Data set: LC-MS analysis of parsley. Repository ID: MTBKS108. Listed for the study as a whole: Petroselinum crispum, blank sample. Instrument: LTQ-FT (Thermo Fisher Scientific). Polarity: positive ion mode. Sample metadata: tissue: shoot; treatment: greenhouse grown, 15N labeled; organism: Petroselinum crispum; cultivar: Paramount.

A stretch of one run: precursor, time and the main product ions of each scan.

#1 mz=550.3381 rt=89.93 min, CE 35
533.3627 25
532.4642 100
531.5414 51
530.9012 17
515.1247 21
504.3745 20
499.1724 21
490.5927 43
487.0469 19
443.4562 20
395.4396 18
389.0664 19
380.1990 18
377.2548 39
301.2349 48
298.6788 20
297.8264 31
288.0532 19

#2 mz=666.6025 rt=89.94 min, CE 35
649.5120 28
648.4277 100
630.7394 31
623.8454 12
620.7750 12
606.4371 37
579.7340 17
565.6528 15
540.3920 17
538.2774 13
534.7613 29
462.1599 21
408.3974 13
396.2474 12
370.6544 13
312.1310 12
287.2366 12
273.2868 14

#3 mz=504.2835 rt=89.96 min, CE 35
490.0639 7
487.4140 5
486.5643 72
469.5367 4
468.7722 12
455.1475 4
446.4736 7
430.2661 7
404.7404 7
397.1637 100
378.4612 5
336.2523 4
306.1635 8
296.1209 6
277.2292 4
250.9273 4
235.0156 8
207.1642 5

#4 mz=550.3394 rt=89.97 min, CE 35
533.1937 23
532.2355 100
531.2463 43
523.4847 15
514.3714 13
490.7467 17
476.2559 16
475.4269 9
462.4409 10
449.1227 11
436.9406 10
317.1990 11
286.8227 11
269.1752 10
267.1087 16
255.1786 12
194.8063 14
193.1261 18

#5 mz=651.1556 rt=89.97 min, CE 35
634.4672 9
633.6411 6
632.9761 3
620.2487 3
619.2399 4
593.5295 5
591.1400 4
565.9646 13
520.1533 95
519.1483 27
511.5181 5
476.2106 5
449.2970 3
434.0075 11
421.4584 5
403.1710 5
272.1419 100
271.0598 100

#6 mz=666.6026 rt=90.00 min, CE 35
649.4364 14
648.3736 100
635.1594 14
631.0150 28
630.3739 33
617.2996 14
606.8184 14
591.1834 14
590.3367 20
587.4966 13
532.7250 17
504.2300 12
424.2803 14
422.3046 13
396.4510 14
392.2245 14
334.1094 25
327.2567 20

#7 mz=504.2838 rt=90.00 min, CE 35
488.0831 15
487.3148 100
477.2343 12
473.1870 10
469.4095 21
459.3805 16
447.3147 24
445.3050 31
417.3889 20
405.4583 9
398.0897 44
397.3237 23
371.3720 10
361.1282 11
333.3630 11
281.2669 11
275.3448 13
247.2005 14

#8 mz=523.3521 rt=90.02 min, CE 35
505.3611 100
309.3524 1
185.0800 32

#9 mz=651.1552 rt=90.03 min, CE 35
633.5750 1
632.6126 2
565.0544 5
519.0556 58
501.2581 1
475.1238 3
433.1732 5
403.1277 3
271.0478 100

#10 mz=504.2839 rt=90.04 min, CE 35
487.4018 100
461.4809 11
447.2763 29
445.2585 18
436.3051 9
417.4269 27
397.9491 29
397.1111 18
389.2475 9
371.2004 13
365.3620 9
359.3713 9
317.1774 13
310.3302 11
301.1508 22
297.0717 10
296.1950 9
259.0457 9

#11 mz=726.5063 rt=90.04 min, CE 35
709.3235 36
708.5587 97
707.1777 18
691.1254 18
680.3541 29
673.3787 36
652.7699 9
635.3658 11
622.4960 14
620.3178 17
597.5786 100
536.9695 14
529.3448 10
490.6503 11
465.3218 11
445.1975 10
402.2718 13
390.4004 13

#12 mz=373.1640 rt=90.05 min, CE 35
355.2072 100
354.3566 54
345.3391 9
337.2402 14
329.2643 7
327.2049 32
317.1963 7
313.2144 6
283.3330 23
271.3085 5
265.2666 8
253.0988 7
235.2698 6
207.1491 20
187.2101 6
177.1001 22
159.1668 7
120.9670 15

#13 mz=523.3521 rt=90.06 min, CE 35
505.4073 100
463.2556 3
185.0900 34

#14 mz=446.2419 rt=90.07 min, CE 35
437.4663 10
430.1641 40
429.0475 51
428.2190 100
427.5098 14
414.3118 12
410.9539 34
400.3839 26
397.2456 22
387.4229 14
384.6614 22
371.7954 17
352.4315 12
340.9626 11
314.1787 20
247.2378 10
215.1543 19
133.1754 10

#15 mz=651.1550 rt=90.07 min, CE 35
633.7305 1
633.0141 3
565.1506 4
519.1095 60
501.0321 1
475.1771 4
433.1219 4
403.1741 1
313.1753 1
271.0536 100

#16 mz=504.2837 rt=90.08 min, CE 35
488.3709 14
487.4738 100
486.7768 20
469.8526 12
461.4284 8
447.3113 26
445.3559 14
431.3744 10
416.9815 6
398.1067 30
397.2611 9
391.3185 8
357.1118 8
333.2341 12
322.9766 10
311.2298 7
301.1525 9
251.1183 13

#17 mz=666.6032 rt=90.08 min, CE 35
657.3389 25
649.2863 38
648.4171 100
638.2674 14
631.3460 13
630.2670 21
608.4431 37
605.2510 16
579.9711 19
547.0583 19
541.2866 35
520.4656 25
500.8235 15
489.4254 12
405.4764 12
389.2137 20
337.3011 16
264.0499 22

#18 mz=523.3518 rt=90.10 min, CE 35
505.3576 100
504.6708 7
477.2216 1
463.3981 2
185.1320 28

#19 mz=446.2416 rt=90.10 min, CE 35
429.7064 80
428.5062 100
427.1397 58
421.9230 25
410.0879 43
402.3768 28
397.1719 36
390.1892 50
369.4559 25
363.1330 50
313.0549 22
298.9977 28
297.0928 26
274.2391 30
254.1267 33
209.0533 28
204.2274 48
199.0055 56

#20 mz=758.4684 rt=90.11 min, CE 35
740.3875 27
695.4333 7
684.2859 8
668.2757 12
605.3447 25
547.3501 15
543.2151 16
541.3343 10
529.5187 29
525.3358 14
520.1797 7
519.3610 9
511.4583 8
507.0290 8
461.4388 100
443.5087 9
403.3510 8
229.2532 12

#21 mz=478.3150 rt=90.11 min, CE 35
461.4457 19
460.6522 100
459.9538 97
432.2682 28
420.0788 32
416.3635 25
406.3037 18
389.8842 36
350.1506 22
337.7177 17
332.2320 23
328.0943 98
314.9621 16
305.1188 30
302.3777 23
273.7872 58
255.7747 32
220.1633 14

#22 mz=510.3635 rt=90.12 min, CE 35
493.1760 57
492.2879 80
466.3380 13
464.0822 12
461.1747 14
456.9934 16
423.2715 17
420.3442 100
419.0385 15
401.3853 21
392.3115 22
385.4298 11
373.3416 15
358.2693 23
357.0832 17
349.1573 16
266.2537 11
251.2780 13

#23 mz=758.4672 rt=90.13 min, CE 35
740.4255 23
739.3014 8
674.6207 9
646.3845 13
627.3902 9
605.3974 20
598.2469 9
584.3597 9
561.3466 51
547.2811 13
543.6202 10
542.8314 8
529.6450 23
478.9991 20
461.4092 100
339.2905 9
307.2888 26
229.1892 9

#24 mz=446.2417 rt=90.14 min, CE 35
430.1716 26
429.4679 48
428.4615 100
427.3546 20
411.3447 35
397.7378 35
372.2054 23
369.9068 12
367.1998 31
364.0585 27
357.4251 15
347.4159 20
342.1929 18
339.3494 14
338.6702 27
269.1588 24
190.8187 19
157.1488 11

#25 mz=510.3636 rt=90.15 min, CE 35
496.7589 16
493.0728 27
492.1277 68
481.7735 20
476.4293 27
465.2748 26
464.4161 20
421.3239 35
420.4608 38
419.8269 100
368.2440 25
356.0760 22
330.9714 17
309.2991 18
297.1825 21
292.2675 21
287.2383 18
283.2344 24

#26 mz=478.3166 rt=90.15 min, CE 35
461.1711 79
460.2064 75
449.2771 10
442.0941 21
434.4204 16
420.3416 19
404.4499 9
392.2534 10
389.6917 12
388.3625 19
328.1212 100
321.2552 13
311.1252 20
287.2769 9
286.1996 15
280.2534 10
275.3259 10
211.2386 12

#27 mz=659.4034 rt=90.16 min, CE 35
641.5052 74
627.2781 2
615.3986 1
571.3893 3
561.4095 3
517.5281 100
516.9004 6
379.2239 2
323.0645 1

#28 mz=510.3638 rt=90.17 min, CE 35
492.5193 100
479.0621 32
468.8397 26
464.3431 51
460.4721 34
452.3305 46
450.5361 18
448.5150 27
421.4442 67
419.4563 44
361.1578 20
359.2436 44
340.0139 29
324.0164 17
323.0471 42
278.8776 21
267.9451 19
191.1311 20

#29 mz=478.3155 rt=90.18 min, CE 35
468.7079 11
461.3809 21
460.2650 61
444.9702 9
444.1435 4
443.3673 16
442.4644 14
435.3366 11
434.3385 14
419.7744 17
404.3547 12
398.7056 5
366.2545 8
354.2716 13
346.2416 4
328.1865 100
309.3644 14
204.9797 10

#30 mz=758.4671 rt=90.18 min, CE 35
739.9493 44
722.7349 12
720.5353 11
699.3737 13
684.3608 17
672.9628 10
668.2137 12
605.3920 30
579.9468 12
561.4681 32
547.5704 24
543.4688 30
529.2300 40
511.4703 26
485.4779 13
479.3382 12
461.3311 100
443.3187 14
